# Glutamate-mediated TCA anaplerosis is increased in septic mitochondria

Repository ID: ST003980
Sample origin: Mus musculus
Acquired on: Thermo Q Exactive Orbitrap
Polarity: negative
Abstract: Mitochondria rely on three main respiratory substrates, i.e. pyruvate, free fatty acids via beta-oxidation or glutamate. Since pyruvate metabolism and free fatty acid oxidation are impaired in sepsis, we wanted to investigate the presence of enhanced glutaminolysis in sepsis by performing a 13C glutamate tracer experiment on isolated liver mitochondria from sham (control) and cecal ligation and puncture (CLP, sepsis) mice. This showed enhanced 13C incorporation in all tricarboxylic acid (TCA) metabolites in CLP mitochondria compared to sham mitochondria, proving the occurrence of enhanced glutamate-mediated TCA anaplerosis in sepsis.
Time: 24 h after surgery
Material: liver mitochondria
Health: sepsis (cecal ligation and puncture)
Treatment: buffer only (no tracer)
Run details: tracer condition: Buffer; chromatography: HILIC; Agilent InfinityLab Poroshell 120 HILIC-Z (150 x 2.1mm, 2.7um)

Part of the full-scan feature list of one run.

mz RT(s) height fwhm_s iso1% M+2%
311.016 608 6.3e5 14 10 -
211.002 608 4.4e5 14 - -
245.115 609 2.4e5 15 - -
119.035 611 7.7e5 8 - -
214.182 612 2.7e6 4 - -
217.004 612 2.4e6 60 - -
201.026 612 2.3e6 5 - -
341.110 613 4.2e6 19 - -
201.026 613 2.3e6 41 - -
229.070 614 1.9e6 43 - -
231.099 614 6.1e5 10 9 -
253.082 614 4.7e5 11 - -
306.147 614 3.4e5 11 - -
213.089 614 3.2e5 9 - -
745.108 615 2.3e5 19 - -
73.569 616 3.1e5 8 - -
73.569 616 5.2e5 13 - -
119.035 617 7.2e5 7 - -
744.105 618 9.3e5 18 - -
601.080 618 6.9e5 6 44 -
833.158 618 3.2e5 6 58 -
662.604 619 4.5e6 6 89 -
993.649 619 9.5e5 6 80 -
73.570 619 7.5e5 6 - -
684.085 619 2.9e5 15 23 -
1015.630 619 2.8e5 8 73 -
212.076 619 2.4e6 6 - -
1004.640 619 7.1e5 8 72 -
214.182 620 3.4e6 8 - -
87.009 622 1.2e6 28 3 -
213.039 622 4.0e5 27 - -
194.096 622 1.9e5 59 - -
214.182 622 3.3e6 3 - -
169.012 622 3.1e5 25 - -
300.103 622 2.2e5 9 - -
259.023 623 1.9e5 23 - -
314.173 623 1.9e5 11 - -
263.072 626 3.3e5 16 - -
115.040 627 9.7e5 22 - -
119.035 627 8.5e5 5 - -
